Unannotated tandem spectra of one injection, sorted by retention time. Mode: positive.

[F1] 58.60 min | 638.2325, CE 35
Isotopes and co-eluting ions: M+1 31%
463.3341;100|578.2651;89|464.3123;78|620.3292;44|462.3984;36|579.2852;17|457.3558;9|592.1504;9|594.4515;8|432.3063;4|610.1503;4|565.7962;4|584.2513;4|282.0722;4|389.3422;3|590.3823;3|550.3940;3|558.3891;3|438.4616;3|446.7608;3|423.3839;2|402.2736;2|344.9683;2

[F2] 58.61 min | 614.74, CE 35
597.3293;100|478.1458;26|596.4067;10|557.4185;10|299.2341;8|578.9623;7|598.7573;7|598.0540;5|462.5020;5|349.2444;5|446.4227;4|450.1899;4|530.3132;4|463.2035;4|567.4698;4|583.1858;4|467.2464;4|465.1680;3|301.0369;3|281.3001;3|435.3458;3|311.1116;2|570.5859;2|303.3735;2|414.1987;2|409.8957;2|291.8668;2|367.9106;2

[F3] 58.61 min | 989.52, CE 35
786.3827;100|971.3992;54|768.2697;24|624.1620;23|426.2787;20|809.3632;13|709.0758;13|889.3912;11|309.9885;9|891.6614;9|444.3765;9|306.8650;8|360.0958;8|345.0465;7|606.3765;7|528.3593;7|588.6238;7|409.4433;5|647.2201;5|746.0592;4|535.8134;4|569.1511;4|665.1334;4|559.8615;3|905.3641;3|450.5329;2|768.8732;2|980.2675;2

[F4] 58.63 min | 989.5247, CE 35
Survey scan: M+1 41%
786.4327;100|971.5742;67|768.5317;41|624.2172;39|444.4510;22|907.6182;16|426.3891;14|606.5308;12|920.3151;11|827.6385;11|979.4883;10|615.9460;8|888.3894;6|462.4467;5|615.1510;4|970.6897;4|427.4429;4|330.7690;3|486.3959;3

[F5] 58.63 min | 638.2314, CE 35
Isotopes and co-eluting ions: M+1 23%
463.2896;100|464.2905;55|578.2452;41|462.2944;28|620.3716;26|579.1640;12|404.4259;5|576.0671;4|628.9254;4|536.3344;4|390.2643;3|602.2768;2|610.4937;2|457.3412;2|608.7188;2|521.4282;2

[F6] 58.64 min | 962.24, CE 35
839.5760;100|943.3852;96|890.9033;78|739.3087;71|785.6826;61|717.9982;60|854.9284;47|619.0793;45|697.9398;40|810.3898;36|918.4606;34|949.0098;20|390.3770;15

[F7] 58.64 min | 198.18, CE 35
96.9849;100|180.0298;100|82.8853;86|100.0382;66|120.9698;48|95.0216;47|110.9549;45|68.9719;42|156.2032;42|128.0460;42|106.9943;41|80.8865;39|163.0115;38|93.0278;38|181.0126;36|169.9869;29|110.0043;22|140.1274;22|96.0089;22|125.1227;22|79.0560;19|72.0487;17|152.0125;17|86.0531;16|138.0306;13|139.0797;11|88.0314;11|165.0006;10|109.0296;8|123.1165;8|111.9054;7|135.1262;7|70.0248;6|142.0048;6|161.0792;6|100.9714;5

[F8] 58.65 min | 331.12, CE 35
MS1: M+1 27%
299.1659;100|225.1553;95|253.0634;80|238.0515;75|271.1010;51|243.2132;49|313.1827;42|281.0677;42|239.0654;30|211.1975;29|183.2052;25|316.3010;23|303.2580;19|165.0637;18|284.0723;16|224.2537;16|255.3102;14|285.1265;14|221.1861;13|256.1651;12|288.1121;11|235.0915;11|223.1964;11|241.1581;10|166.9943;10|268.2260;10|195.1051;9|193.2101;9|249.2655;9|229.0472;9|210.2350;9|209.0884;9|215.1105;9|237.1663;8|228.1917;8|283.2734;7

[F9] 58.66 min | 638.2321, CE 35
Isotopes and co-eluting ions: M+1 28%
463.3993;100|578.3376;72|464.3295;72|462.3360;41|620.2568;26|579.4684;15|623.4633;4|594.2466;3|601.8942;3

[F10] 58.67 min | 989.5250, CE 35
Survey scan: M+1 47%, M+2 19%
786.4985;100|971.4998;90|768.5093;57|606.3834;35|444.5409;30|750.3192;18|366.1741;11|624.2079;10|588.4951;10|462.4212;9|935.9070;7|300.3333;6|408.0482;5|648.6066;5|579.3461;4|546.1099;3|852.9395;3|899.3063;3|611.2360;3|349.3609;3|282.3262;3|414.8078;2|528.0778;2

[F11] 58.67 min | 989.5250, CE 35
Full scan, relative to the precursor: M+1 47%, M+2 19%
972.5784;100|971.5760;84|786.5573;70|787.5585;70|768.6835;48|769.5266;42|624.4150;26|606.4631;25|462.3943;18|826.5774;16|426.3073;16|975.6035;13|607.4197;13|625.7098;10|444.2783;9|427.4203;8|809.4603;8|589.6432;7|571.8165;6|654.8790;5|810.5645;5|828.9216;5|282.1709;5|734.1810;4|936.3052;4|407.9964;4|751.6421;4|721.2217;4|301.1066;4|953.5670;3|673.0555;3|785.9545;3|788.4309;3|791.8931;3|924.3542;3|520.1647;3

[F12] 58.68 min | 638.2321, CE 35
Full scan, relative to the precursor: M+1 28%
464.3340;100|463.3353;81|579.3018;64|465.4348;50|578.3790;29|621.3532;25|462.2896;11|620.3843;9|603.2132;6|457.4219;5|580.5135;5|458.1511;4|505.0472;4|576.3067;3|607.4996;3|501.2435;3|595.3188;3|452.9669;3|584.0865;3|577.6144;3|486.0952;3|491.3965;3|283.2147;2|536.1292;2|547.0078;2|420.3784;2|354.3942;2

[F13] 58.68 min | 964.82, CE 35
583.6065;100|856.2043;78|927.7800;74|849.6690;51|929.9315;33|735.4006;24|662.4368;18|591.5168;15|812.9751;14|928.8787;14|946.3347;13|857.3909;13|867.8371;10

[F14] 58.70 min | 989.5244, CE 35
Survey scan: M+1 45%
786.5007;100|972.4346;67|971.3308;59|787.4664;57|769.3177;40|768.3836;29|625.1090;20|444.4518;19|606.6383;14|462.4265;10|426.2897;9|607.5814;8|408.0870;8|954.5216;8|343.3729;5|445.4590;5|625.8550;4|648.3270;4|427.3610;4|750.2336;4|364.9074;4|810.4443;3|587.5922;3|635.6177;3|463.6526;3|366.2372;3|690.4021;3|588.5618;3|733.4879;3|629.4542;3|960.0310;3|339.0929;3|732.2676;2|589.7704;2|392.2611;2

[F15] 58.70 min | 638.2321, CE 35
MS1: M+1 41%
464.2672;100|463.3136;86|579.3575;60|621.3041;34|465.3199;31|578.0534;19|462.2516;7|620.2283;6|603.0377;5|626.4849;4|551.3730;3|457.2728;3|554.0344;3|595.4907;3|580.4705;3|459.4432;3|343.0162;2|492.4107;2|458.3881;2|622.6291;2

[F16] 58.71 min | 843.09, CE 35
795.9578;100|713.3665;92|608.0148;89|824.3535;82|807.3281;82|770.5543;71|524.1391;54|660.6805;52|593.3666;50|308.1460;47|707.4668;46|648.5527;35|775.5729;33|535.2562;23|689.5904;21|245.0885;19|789.4189;16|716.5032;14|425.2497;13|645.4121;13

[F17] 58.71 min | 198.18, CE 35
96.8892;100|82.9955;67|124.9371;51|180.1824;39|107.0220;35|68.9402;34|78.8700;33|92.9307;31|95.0664;28|111.0374;27|81.9147;25|177.0940;17|99.9335;16|70.8777;12|109.0873;12|165.1340;11|59.0279;8|128.0260;8|120.8901;7|66.9072;6|96.1123;6|152.1039;5|124.1068;5|84.0864;5|180.8567;4

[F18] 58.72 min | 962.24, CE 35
854.5535;100|761.7318;84|607.5556;80|810.5024;72|886.3459;64|658.3836;59|811.3033;55|797.5872;44|774.3376;44|873.1500;37|832.1879;37|825.3286;36|735.6069;34|738.6237;29|879.8541;27|944.1944;22|767.2139;18|908.4207;13|474.1150;13|611.9791;11|898.5807;11|935.2969;10|506.2327;6

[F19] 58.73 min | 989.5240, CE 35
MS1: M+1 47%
787.4967;100|786.4474;61|972.7112;58|769.5098;43|971.9213;25|444.4214;19|750.5876;13|427.3727;12|624.3711;12|606.7199;11|301.2666;11|953.6613;9|392.1647;8|589.6447;8|359.9388;7|625.6572;7|973.7914;7|954.6553;6|445.3895;6|768.4768;5|607.6277;5|348.3890;4|366.2641;4|341.9069;4|751.4139;3

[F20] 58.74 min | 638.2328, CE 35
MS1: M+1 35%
464.3442;100|463.4559;95|579.2674;88|465.3889;60|621.1939;41|578.2822;23|462.5245;20|580.3930;11|603.3514;10|590.1885;5|537.4702;5|596.5244;5|536.6080;5|281.2248;3|475.7485;3|594.0334;3|595.0441;3|263.2512;2|519.5056;2|446.5043;2|611.6001;2

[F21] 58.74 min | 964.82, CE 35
913.3254;100|929.5253;60|940.6624;36|856.5272;34|808.9399;33|784.8740;27|564.7062;26|946.2186;23|914.7250;21|667.4044;19|803.6827;17|679.7194;16|593.1110;16|563.4151;14|506.3948;12|660.4540;12|884.2471;10|507.4983;10|592.0266;9|932.2950;9|769.4971;8|758.5319;8|744.5976;7|878.5731;7|888.6208;7|717.0727;4|815.6675;4|657.4519;3|838.0328;3|812.8694;3

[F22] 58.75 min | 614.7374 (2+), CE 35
597.3120;100|299.2779;16|478.2979;9|530.0964;5|585.4796;5|583.3220;4|462.3096;4|329.2019;3|287.3926;3|450.2164;3|301.1357;3|674.8064;3|598.1700;3|393.0143;3|571.4725;3|584.4498;2|566.2282;2

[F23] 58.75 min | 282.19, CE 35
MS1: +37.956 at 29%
235.2422;100|234.1631;11|202.1685;8|236.1477;5|218.2104;4|264.1759;4|151.9716;2|153.9923;2

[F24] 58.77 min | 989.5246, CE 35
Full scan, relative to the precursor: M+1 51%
768.4520;100|787.5249;84|972.9387;82|963.6250;48|788.6276;47|625.3181;40|972.0544;39|750.8694;35|444.3684;35|973.6331;31|606.2780;30|626.3991;24|390.3246;22|770.6335;18|955.2804;18|964.9348;16|732.4313;13|283.1617;11|653.1132;9|409.3444;8|445.4373;7|712.5234;6|786.5925;6|322.9037;6

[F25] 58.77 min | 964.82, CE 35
947.6356;100|941.1176;57|932.9278;29|920.3422;26|832.2974;21|643.6677;20|931.8137;17|705.6890;13|719.1995;12|922.2686;9|894.1161;9|512.0184;7|519.3481;7|285.9766;6

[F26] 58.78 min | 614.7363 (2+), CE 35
597.3079;100|299.2665;16|478.2550;5|462.1987;4|583.0792;4|450.2167;3|579.4748;3

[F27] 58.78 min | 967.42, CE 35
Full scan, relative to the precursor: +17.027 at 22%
644.2537;100|955.0754;79|927.1689;72|630.6343;72|328.1815;67|898.3212;61|934.8768;55|937.0233;51|736.1032;35|674.3561;26|600.3253;24|591.6994;24|890.2698;21|949.3958;20|605.5173;17|924.3398;9|340.7494;9|305.3574;6

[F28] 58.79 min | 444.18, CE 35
331.2766;100|380.9248;23|384.2678;21|425.4023;18|426.0754;15|435.9039;15|428.4339;14|239.1378;13|435.1587;13|427.2274;12|378.3979;11|323.1205;11|397.7455;11|369.8660;10|301.2812;10|371.2637;10|368.4418;8|395.3946;8|356.3348;8|344.0557;7|347.7804;7|365.7230;6|422.3085;5|416.3600;5|321.1256;5|403.1056;4|206.1903;4|406.8841;4|390.2335;3|400.2563;3|263.2396;2

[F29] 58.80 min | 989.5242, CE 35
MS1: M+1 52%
787.4045;100|973.5311;100|972.5873;89|788.4937;81|786.3052;50|769.5468;48|625.4606;37|444.4131;23|768.8652;21|770.5007;20|894.5656;19|606.5874;19|608.2454;17|648.5431;12|301.1823;11|753.7446;11|408.4153;10|936.4919;10|810.8162;9|752.6007;9|428.1772;8|927.5164;8|751.5093;7|893.1720;7|667.7587;7|902.7888;7|426.7920;6|487.4580;6|572.3285;6|546.1487;5|916.8461;5|666.4969;5|954.7545;4|578.3458;4|462.5479;4|979.3850;4

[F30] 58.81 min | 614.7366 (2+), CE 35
597.3411;100|299.2216;10|329.1541;6|478.2813;6|462.3090;6|530.1932;4|450.3497;4|579.2100;4|583.3992;3|565.9722;2

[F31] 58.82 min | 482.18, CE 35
357.0188;100|193.0483;58|464.2656;25|301.3067;23|465.3457;9|241.9153;3|436.4604;3|359.3065;3|161.0917;3|450.4187;3

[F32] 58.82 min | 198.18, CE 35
97.0201;100|106.9684;99|82.9166;94|68.9990;62|179.9565;56|152.0472;54|156.9176;47|92.8724;44|121.0106;43|162.9792;37|114.1213;27|94.9590;27|99.9226;26|81.0025;23|169.9509;20|85.9700;20|78.9931;18|128.1195;16|139.0731;14|169.0098;14|181.1290;10|70.9550;9|138.1224;8|74.0100;8|177.0632;7|195.0819;7|136.0198;6|156.1607;6|84.9383;6|99.0207;5|155.0362;5|160.0361;4|141.9541;3|168.0485;3|90.9641;3|125.0567;2

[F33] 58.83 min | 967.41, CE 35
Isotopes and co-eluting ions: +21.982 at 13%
930.6789;100|899.9707;69|702.5148;46|911.2777;44|723.7962;39|658.6449;24|949.5349;23|635.6898;22|963.9413;19|783.0871;17|774.2004;12|700.1324;9

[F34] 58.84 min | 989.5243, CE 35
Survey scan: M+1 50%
769.3342;100|626.4454;88|972.3887;84|606.4750;76|973.4619;75|788.6199;73|607.5223;68|786.2650;54|427.4732;36|967.6340;28|770.0677;26|455.0885;25|625.5887;24|624.5745;20|974.2568;20|767.9047;20|770.7844;17|590.3102;17|366.1418;16|570.1333;16|358.8399;15|380.7904;14|463.5216;13|440.9231;13|948.0564;12|529.9908;11|301.2498;10|859.6183;9|955.1251;9|839.7646;9|818.7882;8|808.8749;7|366.8039;7|787.3580;7|843.3887;6|775.3234;5

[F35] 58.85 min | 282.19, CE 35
235.1927;100|218.1664;11|202.2318;10|236.1668;6|200.0027;4|264.2281;3|254.0080;3|217.1358;3

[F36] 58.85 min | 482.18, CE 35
357.0548;100|193.0882;50|301.1768;27|464.3333;10|347.2895;9|465.2512;8|463.4806;8|161.0042;8|421.1346;3|446.3713;3|426.4339;3|163.0670;2

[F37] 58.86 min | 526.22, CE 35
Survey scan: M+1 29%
494.1262;100|508.1644;27|329.2104;8|467.0475;4|516.8960;3|375.2404;3|446.7441;2|470.3309;2|287.2336;2|298.9230;2

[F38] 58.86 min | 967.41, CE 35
921.8248;100|949.2023;75|950.1304;55|853.7187;51|897.5760;38|816.9178;29|655.9238;25|646.6748;17

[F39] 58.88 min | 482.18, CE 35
357.1712;100|193.0853;60|464.2298;23|301.1759;21|162.9167;4|465.3817;3|189.1577;2|283.0742;2|359.2075;2|299.2090;2

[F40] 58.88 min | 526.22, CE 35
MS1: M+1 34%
494.2517;100|508.2384;21|510.2809;8|329.3032;6|453.4018;4|347.2377;4|327.1398;3|337.0112;3|490.9667;3|498.7879;3|464.4709;3|380.1315;3|490.0309;3|423.2006;2|293.2642;2|338.6635;2|471.8495;2|481.3881;2|329.9573;2

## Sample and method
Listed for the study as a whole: food metagenome, blank sample
MS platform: LTQ-FT (Thermo Fisher Scientific)
Run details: food: Pork sausage Vienna; organism: food metagenome
Study: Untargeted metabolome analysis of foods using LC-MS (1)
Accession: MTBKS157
